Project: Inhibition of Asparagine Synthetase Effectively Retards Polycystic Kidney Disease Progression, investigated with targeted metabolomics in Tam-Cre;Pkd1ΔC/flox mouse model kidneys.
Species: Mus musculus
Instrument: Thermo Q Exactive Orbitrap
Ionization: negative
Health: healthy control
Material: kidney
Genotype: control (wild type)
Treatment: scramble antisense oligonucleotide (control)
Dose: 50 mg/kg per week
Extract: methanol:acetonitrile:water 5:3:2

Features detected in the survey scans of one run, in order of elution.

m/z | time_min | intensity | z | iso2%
442.935 | 0.78 | 2.0e5 | - | -
460.925 | 0.78 | 2.0e5 | - | -
144.973 | 0.78 | 1.9e5 | - | -
392.937 | 0.78 | 1.7e5 | - | -
428.920 | 0.78 | 1.4e5 | - | -
676.887 | 0.78 | 1.3e5 | - | -
594.884 | 0.78 | 1.1e5 | - | -
496.907 | 0.78 | 1.0e5 | - | -
450.922 | 0.78 | 1.0e5 | - | -
722.851 | 0.78 | 8.6e4 | - | -
490.915 | 0.78 | 8.5e4 | - | -
610.858 | 0.78 | 7.8e4 | - | -
446.909 | 0.78 | 7.6e4 | - | -
128.960 | 0.79 | 4.8e5 | - | -
344.958 | 0.79 | 1.9e5 | - | -
196.983 | 0.79 | 1.7e5 | - | -
360.932 | 0.79 | 1.7e5 | - | -
526.897 | 0.79 | 1.4e5 | - | -
280.945 | 0.79 | 1.4e5 | - | -
378.922 | 0.79 | 1.3e5 | - | -
348.932 | 0.79 | 1.3e5 | - | -
158.970 | 0.79 | 9.9e4 | - | -
376.906 | 0.79 | 9.2e4 | - | -
444.894 | 0.79 | 8.7e4 | - | -
458.909 | 0.79 | 8.1e4 | - | -
512.881 | 0.79 | 7.9e4 | - | -
290.187 | 0.79 | 7.7e4 | - | -
468.912 | 0.79 | 7.1e4 | - | -
364.906 | 0.79 | 6.6e4 | - | -
262.955 | 0.79 | 3.2e5 | - | -
114.980 | 0.79 | 2.2e5 | - | -
278.929 | 0.79 | 2.1e5 | - | -
246.981 | 0.79 | 1.7e5 | - | -
330.943 | 0.79 | 1.7e5 | - | -
346.916 | 0.79 | 1.5e5 | - | -
250.898 | 0.79 | 9.0e4 | - | -
182.968 | 0.79 | 8.0e4 | - | -
414.904 | 0.79 | 7.3e4 | - | -
314.969 | 0.79 | 7.2e4 | - | -
362.890 | 0.79 | 6.6e4 | - | -
112.988 | 0.79 | 6.6e4 | - | -
302.948 | 0.79 | 6.2e4 | - | -
84.991 | 0.79 | 3.5e5 | - | -
248.939 | 0.79 | 2.8e5 | - | -
173.009 | 0.79 | 1.8e5 | - | -
264.913 | 0.79 | 1.6e5 | - | -
232.966 | 0.79 | 1.3e5 | - | -
100.965 | 0.79 | 1.1e5 | - | -
332.901 | 0.79 | 8.4e4 | - | -
316.927 | 0.79 | 8.2e4 | - | -
127.051 | 0.79 | 6.9e4 | - | -
304.906 | 0.79 | 6.6e4 | - | -
206.929 | 0.80 | 1.1e5 | - | -
222.903 | 0.80 | 7.1e4 | - | -
220.945 | 0.80 | 1.4e5 | - | -
160.936 | 0.80 | 1.2e5 | - | -
234.924 | 0.80 | 1.0e5 | - | -
204.971 | 0.80 | 8.2e4 | - | -
236.919 | 0.80 | 7.6e4 | - | -
288.932 | 0.80 | 6.3e4 | - | -
220.887 | 0.81 | 8.1e4 | - | -
204.913 | 0.81 | 7.3e4 | - | -
100.986 | 0.81 | 6.5e4 | - | -
96.970 | 0.82 | 2.5e5 | - | -
94.981 | 0.82 | 1.4e5 | - | -
126.965 | 0.83 | 5.4e5 | - | -
115.051 | 0.84 | 1.7e5 | - | -
78.919 | 0.85 | 4.0e5 | - | -
98.025 | 0.85 | 1.9e5 | - | -
120.032 | 0.85 | 1.1e5 | - | -
111.020 | 0.86 | 1.4e5 | - | -
83.025 | 0.87 | 6.6e5 | - | -
151.026 | 0.87 | 6.2e5 | 1 | -
135.031 | 0.87 | 4.5e5 | 1 | -
180.067 | 0.87 | 3.2e5 | 1 | -
306.058 | 0.87 | 7.6e4 | - | -
115.051 | 0.88 | 1.9e5 | - | -
174.955 | 0.88 | 1.3e5 | - | -
289.068 | 0.88 | 7.9e4 | - | -
279.039 | 0.88 | 7.6e4 | - | -
187.010 | 0.88 | 6.2e4 | - | -
378.886 | 0.88 | 1.6e5 | 1 | 57
117.929 | 0.88 | 1.5e5 | - | -
120.032 | 0.88 | 1.2e5 | - | -
376.888 | 0.88 | 8.6e4 | - | -
83.025 | 0.89 | 7.7e5 | - | -
94.981 | 0.89 | 1.3e5 | - | -
194.906 | 0.89 | 3.7e5 | - | -
120.032 | 0.91 | 1.1e5 | - | -
98.025 | 0.92 | 2.8e5 | - | -
121.030 | 0.92 | 9.7e4 | - | -
72.009 | 0.92 | 1.4e5 | - | -
113.036 | 0.92 | 1.2e5 | 1 | -
194.906 | 0.93 | 3.8e5 | - | -
174.955 | 0.93 | 1.5e5 | - | -
78.919 | 0.93 | 4.2e5 | - | -
117.929 | 0.93 | 1.5e5 | - | -
86.025 | 0.93 | 1.4e5 | - | -
120.032 | 0.93 | 1.1e5 | - | -
96.970 | 0.93 | 1.9e5 | - | -
113.036 | 0.94 | 1.2e5 | - | -
97.041 | 0.94 | 1.6e5 | - | -
115.051 | 0.95 | 2.0e5 | - | -
78.919 | 0.96 | 3.9e5 | - | -
96.970 | 0.97 | 1.6e5 | - | -
120.032 | 0.97 | 1.2e5 | - | -
126.965 | 0.98 | 5.0e5 | - | -
78.919 | 0.98 | 4.0e5 | - | -
75.009 | 0.99 | 4.0e5 | - | -
194.906 | 0.99 | 3.8e5 | - | -
98.025 | 0.99 | 2.8e5 | - | -
113.036 | 0.99 | 1.4e5 | - | -
92.025 | 0.99 | 8.8e4 | - | -
115.051 | 1.00 | 2.1e5 | - | -
86.025 | 1.00 | 1.5e5 | - | -
86.025 | 1.01 | 1.6e5 | - | -
68.014 | 1.02 | 3.0e5 | - | -
97.041 | 1.02 | 1.7e5 | - | -
109.041 | 1.02 | 1.5e5 | - | -
113.036 | 1.02 | 1.4e5 | 1 | -
282.084 | 1.02 | 9.3e4 | 1 | -
116.035 | 1.03 | 7.7e4 | - | -
126.965 | 1.03 | 5.1e5 | - | -
98.025 | 1.03 | 2.7e5 | - | -
117.929 | 1.03 | 1.7e5 | - | -
99.020 | 1.03 | 1.2e5 | - | -
115.051 | 1.04 | 2.2e5 | - | -
151.040 | 1.04 | 1.4e5 | - | -
121.030 | 1.04 | 1.1e5 | - | -
174.955 | 1.04 | 1.5e5 | - | -
101.024 | 1.04 | 1.1e5 | - | -
80.917 | 1.05 | 4.0e5 | - | -
120.032 | 1.05 | 1.2e5 | - | -
78.919 | 1.05 | 3.8e5 | - | -
121.030 | 1.05 | 1.1e5 | - | -
126.965 | 1.06 | 5.1e5 | - | -
72.009 | 1.06 | 1.6e5 | - | -
99.020 | 1.06 | 1.4e5 | - | -
96.970 | 1.06 | 1.3e5 | - | -
80.917 | 1.06 | 4.1e5 | - | -
98.025 | 1.06 | 3.0e5 | - | -
68.014 | 1.06 | 2.9e5 | - | -
65.015 | 1.06 | 1.3e5 | - | -
92.025 | 1.06 | 1.0e5 | - | -
109.041 | 1.07 | 1.7e5 | 1 | -
91.030 | 1.07 | 6.4e4 | 1 | -
194.906 | 1.07 | 3.6e5 | - | -
236.971 | 1.07 | 3.5e5 | - | -
220.960 | 1.07 | 2.1e5 | - | -
383.114 | 1.07 | 7.3e4 | 1 | -
174.955 | 1.07 | 1.5e5 | - | -
176.950 | 1.08 | 6.5e4 | - | -
126.965 | 1.08 | 5.2e5 | - | -
97.041 | 1.08 | 1.8e5 | - | -
113.036 | 1.08 | 1.5e5 | - | -
151.040 | 1.08 | 1.4e5 | - | -
114.934 | 1.08 | 7.6e4 | - | -
98.025 | 1.09 | 3.1e5 | - | -
86.025 | 1.10 | 1.7e5 | - | -
120.032 | 1.10 | 1.2e5 | - | -
141.017 | 1.11 | 5.2e5 | - | -
194.906 | 1.11 | 3.0e5 | - | -
96.970 | 1.11 | 1.3e5 | - | -
101.024 | 1.11 | 1.0e5 | 1 | -
178.051 | 1.11 | 8.1e4 | - | -
117.929 | 1.11 | 1.6e5 | - | -
222.956 | 1.11 | 8.2e4 | - | -
151.040 | 1.11 | 1.3e5 | - | -
78.919 | 1.13 | 3.9e5 | - | -
72.009 | 1.13 | 1.6e5 | - | -
98.025 | 1.14 | 3.1e5 | 1 | -
93.021 | 1.14 | 9.1e4 | - | -
164.072 | 1.14 | 1.8e5 | 1 | -
120.032 | 1.14 | 1.2e5 | - | -
96.970 | 1.14 | 1.2e5 | - | -
75.009 | 1.15 | 3.4e5 | - | -
147.959 | 1.16 | 1.0e5 | - | -
96.970 | 1.16 | 1.2e5 | - | -
151.040 | 1.17 | 1.4e5 | - | -
72.009 | 1.18 | 1.7e5 | - | -
120.032 | 1.18 | 1.2e5 | - | -
117.929 | 1.19 | 1.7e5 | - | -
151.040 | 1.19 | 1.4e5 | - | -
147.959 | 1.20 | 1.0e5 | - | -
96.970 | 1.20 | 1.0e5 | - | -
85.004 | 1.20 | 1.4e5 | - | -
115.040 | 1.20 | 9.9e4 | - | -
194.906 | 1.21 | 3.3e5 | - | -
134.895 | 1.21 | 2.8e5 | - | -
136.892 | 1.21 | 8.3e4 | - | -
117.929 | 1.23 | 1.5e5 | - | -
151.040 | 1.23 | 1.4e5 | - | -
114.020 | 1.23 | 6.6e4 | - | -
86.025 | 1.24 | 1.9e5 | - | -
120.032 | 1.24 | 1.2e5 | - | -
101.024 | 1.24 | 1.1e5 | - | -
147.959 | 1.25 | 1.0e5 | - | -
121.030 | 1.25 | 1.0e5 | - | -
97.041 | 1.25 | 1.9e5 | - | -
72.009 | 1.25 | 1.7e5 | - | -
117.929 | 1.27 | 1.4e5 | - | -
151.040 | 1.27 | 1.4e5 | - | -
194.906 | 1.29 | 2.9e5 | - | -
72.993 | 1.29 | 1.0e5 | - | -
98.025 | 1.29 | 3.3e5 | - | -
117.929 | 1.30 | 1.4e5 | - | -
75.009 | 1.30 | 4.1e5 | - | -
97.041 | 1.30 | 2.0e5 | - | -
113.036 | 1.30 | 1.7e5 | - | -
151.040 | 1.30 | 1.4e5 | - | -
121.030 | 1.30 | 1.1e5 | - | -
132.923 | 1.31 | 8.3e4 | - | -
117.929 | 1.32 | 1.5e5 | - | -
126.965 | 1.34 | 5.4e5 | - | -
72.009 | 1.34 | 1.7e5 | 1 | -
113.036 | 1.34 | 1.6e5 | - | -
151.040 | 1.34 | 1.4e5 | - | -
115.051 | 1.34 | 3.3e5 | - | -
117.929 | 1.34 | 1.6e5 | - | -
147.959 | 1.34 | 1.0e5 | - | -
84.009 | 1.34 | 7.0e4 | - | -
78.919 | 1.35 | 4.1e5 | - | -
151.040 | 1.35 | 1.5e5 | - | -
120.032 | 1.36 | 1.3e5 | - | -
72.009 | 1.36 | 1.8e5 | - | -
194.906 | 1.37 | 2.8e5 | - | -
113.036 | 1.38 | 1.7e5 | - | -
109.041 | 1.38 | 1.3e5 | - | -
92.025 | 1.38 | 9.9e4 | - | -
68.014 | 1.38 | 2.8e5 | - | -
103.004 | 1.38 | 9.7e4 | - | -
85.004 | 1.39 | 1.5e5 | - | -
234.976 | 1.39 | 6.6e5 | - | -
72.009 | 1.39 | 1.9e5 | - | -
120.032 | 1.40 | 1.1e5 | - | -
93.021 | 1.40 | 9.6e4 | - | -
117.929 | 1.40 | 1.4e5 | - | -
78.919 | 1.41 | 4.5e5 | - | -
151.040 | 1.42 | 1.4e5 | - | -
174.955 | 1.42 | 1.2e5 | 1 | -
74.025 | 1.43 | 3.1e5 | - | -
147.959 | 1.43 | 1.0e5 | - | -
194.906 | 1.44 | 2.8e5 | - | -
85.004 | 1.45 | 1.4e5 | - | -
72.009 | 1.45 | 1.7e5 | - | -
84.991 | 1.46 | 6.3e4 | - | -
113.036 | 1.46 | 1.7e5 | - | -
116.035 | 1.46 | 1.0e5 | - | -
117.019 | 1.46 | 8.5e4 | - | -
160.936 | 1.46 | 7.2e4 | - | -
121.030 | 1.47 | 9.8e4 | - | -
78.919 | 1.48 | 4.4e5 | - | -
151.040 | 1.48 | 1.3e5 | - | -
234.976 | 1.49 | 6.2e5 | - | -
72.009 | 1.49 | 1.8e5 | - | -
113.036 | 1.51 | 1.6e5 | 1 | -
117.929 | 1.51 | 1.5e5 | - | -
89.024 | 1.51 | 2.1e5 | - | -
120.032 | 1.51 | 1.2e5 | - | -
151.040 | 1.52 | 1.4e5 | - | -
68.014 | 1.52 | 2.7e5 | - | -
75.009 | 1.53 | 3.9e5 | - | -
97.041 | 1.53 | 1.8e5 | - | -
151.040 | 1.54 | 1.4e5 | - | -
101.024 | 1.54 | 1.2e5 | - | -
194.906 | 1.55 | 3.3e5 | - | -
94.981 | 1.55 | 1.0e5 | - | -
87.009 | 1.55 | 7.7e4 | - | -
114.934 | 1.55 | 7.0e4 | - | -
74.025 | 1.55 | 3.1e5 | - | -
117.929 | 1.55 | 1.4e5 | - | -
103.015 | 1.55 | 6.5e4 | - | -
194.906 | 1.56 | 2.9e5 | - | -
93.021 | 1.56 | 9.8e4 | - | -
72.009 | 1.58 | 1.8e5 | - | -
75.009 | 1.60 | 3.8e5 | 1 | -
151.040 | 1.60 | 1.5e5 | - | -
160.936 | 1.60 | 7.1e4 | - | -
172.991 | 1.61 | 6.8e4 | - | -
113.036 | 1.61 | 1.7e5 | - | -
120.032 | 1.61 | 1.2e5 | - | -
98.025 | 1.61 | 3.1e5 | - | -
312.095 | 1.62 | 1.2e5 | - | -
326.111 | 1.62 | 1.0e5 | - | -
103.004 | 1.62 | 9.5e4 | - | -
121.030 | 1.63 | 1.0e5 | - | -
147.959 | 1.63 | 9.8e4 | - | -
126.965 | 1.64 | 5.3e5 | - | -
97.041 | 1.64 | 1.7e5 | - | -
151.040 | 1.65 | 1.5e5 | - | -
98.025 | 1.66 | 3.2e5 | - | -
121.030 | 1.66 | 8.8e4 | - | -
112.986 | 1.67 | 2.0e5 | - | -
117.929 | 1.67 | 1.4e5 | - | -
120.032 | 1.67 | 1.2e5 | - | -
151.040 | 1.67 | 1.5e5 | - | -
121.030 | 1.68 | 9.4e4 | - | -
75.009 | 1.68 | 3.7e5 | - | -
112.986 | 1.69 | 2.1e5 | - | -
78.919 | 1.71 | 6.4e5 | - | -
112.986 | 1.72 | 2.7e5 | - | -
784.150 | 1.72 | 2.5e5 | - | -
391.571 | 1.72 | 1.9e5 | - | -
177.968 | 1.73 | 2.3e5 | - | -
151.040 | 1.73 | 1.7e5 | - | -
114.020 | 1.73 | 7.4e4 | - | -
201.026 | 1.73 | 2.3e5 | 1 | 15
97.041 | 1.73 | 2.2e5 | - | -
110.036 | 1.73 | 7.3e4 | - | -
235.974 | 1.74 | 5.7e5 | - | -
68.014 | 1.74 | 3.7e5 | 1 | -
556.722 | 1.74 | 3.3e5 | 1 | 100
178.844 | 1.74 | 3.2e5 | - | -
180.842 | 1.74 | 3.1e5 | - | -
98.025 | 1.74 | 2.9e5 | - | -
267.036 | 1.74 | 2.7e5 | 1 | -
109.041 | 1.74 | 2.3e5 | 1 | -
221.958 | 1.74 | 2.1e5 | - | -
187.010 | 1.74 | 1.8e5 | 1 | 14
99.020 | 1.74 | 1.6e5 | - | -
524.784 | 1.74 | 1.2e5 | - | -
538.720 | 1.74 | 1.2e5 | - | -
95.025 | 1.74 | 1.2e5 | - | -
92.025 | 1.74 | 1.1e5 | - | -
526.782 | 1.74 | 1.0e5 | - | -
91.030 | 1.74 | 9.3e4 | 1 | -
521.790 | 1.74 | 9.0e4 | - | -
124.052 | 1.74 | 8.5e4 | - | -
540.718 | 1.74 | 8.4e4 | - | -
536.722 | 1.74 | 8.1e4 | - | -
136.052 | 1.74 | 7.1e4 | - | -
916.597 | 1.74 | 7.0e4 | - | -
107.025 | 1.74 | 6.8e4 | - | -
176.950 | 1.74 | 6.5e4 | - | -
122.036 | 1.74 | 6.3e4 | - | -
87.020 | 1.74 | 6.3e4 | - | -
554.724 | 1.74 | 1.2e5 | 1 | -
519.792 | 1.74 | 1.1e5 | - | -
560.717 | 1.74 | 1.1e5 | 1 | -
82.030 | 1.74 | 6.8e4 | - | -
202.987 | 1.75 | 2.1e5 | - | -
172.994 | 1.75 | 8.4e4 | 1 | -
207.942 | 1.75 | 7.2e4 | - | -
404.193 | 1.75 | 6.9e4 | - | -
199.997 | 1.75 | 4.7e5 | - | -
188.972 | 1.75 | 1.0e5 | - | -
274.112 | 1.75 | 9.2e4 | - | -
176.970 | 1.75 | 7.4e4 | - | -
433.114 | 1.75 | 6.9e4 | - | -
172.098 | 1.76 | 3.7e5 | - | -
174.955 | 1.76 | 1.3e5 | - | -
192.067 | 1.76 | 9.4e4 | - | -
399.236 | 1.76 | 7.0e4 | - | -
106.041 | 1.76 | 3.2e5 | - | -
174.059 | 1.76 | 3.1e5 | 1 | -
431.098 | 1.76 | 1.1e5 | - | -
193.072 | 1.76 | 6.7e4 | - | -
160.939 | 1.76 | 6.6e4 | - | -
234.976 | 1.77 | 7.5e5 | - | -
447.093 | 1.77 | 5.3e5 | 1 | -
204.067 | 1.77 | 4.7e5 | - | -
217.003 | 1.77 | 2.8e5 | 1 | -
243.171 | 1.77 | 1.2e5 | - | -
213.012 | 1.77 | 8.4e4 | - | -
261.134 | 1.78 | 2.5e5 | - | -
186.114 | 1.78 | 9.2e4 | - | -
365.233 | 1.78 | 9.0e4 | - | -
179.065 | 1.78 | 2.7e5 | 2 | -
377.197 | 1.78 | 9.4e4 | - | -
238.913 | 1.78 | 8.7e4 | - | -
184.067 | 1.78 | 8.2e4 | - | -
355.070 | 1.78 | 8.1e4 | - | -
171.048 | 1.78 | 8.0e4 | - | -
379.123 | 1.78 | 8.0e4 | - | -
357.141 | 1.79 | 7.1e5 | 1 | 10
207.012 | 1.79 | 4.5e5 | - | -
157.087 | 1.79 | 1.6e5 | - | -
188.075 | 1.79 | 1.3e5 | - | -
464.100 | 1.79 | 7.3e4 | - | -
168.989 | 1.79 | 6.4e5 | - | -
186.073 | 1.79 | 5.8e5 | 2 | -
212.979 | 1.79 | 3.7e5 | - | -
277.156 | 1.79 | 2.2e5 | - | -
309.101 | 1.79 | 1.4e5 | - | -
393.139 | 1.79 | 1.4e5 | - | -
429.234 | 1.79 | 1.3e5 | - | -
191.075 | 1.79 | 1.2e5 | - | -
363.018 | 1.79 | 1.2e5 | - | -
320.150 | 1.79 | 8.6e4 | - | -
79.957 | 1.79 | 8.0e4 | - | -
231.124 | 1.79 | 7.2e4 | - | -
262.112 | 1.79 | 7.0e4 | - | -
342.088 | 1.79 | 6.9e5 | 1 | -
356.103 | 1.79 | 6.1e5 | 1 | -
537.234 | 1.79 | 5.7e5 | - | -
193.080 | 1.79 | 5.5e5 | 2 | -
360.721 | 1.79 | 5.1e5 | - | -
215.129 | 1.79 | 4.7e5 | 1 | -
362.719 | 1.79 | 4.5e5 | - | -
296.082 | 1.79 | 2.8e5 | - | -
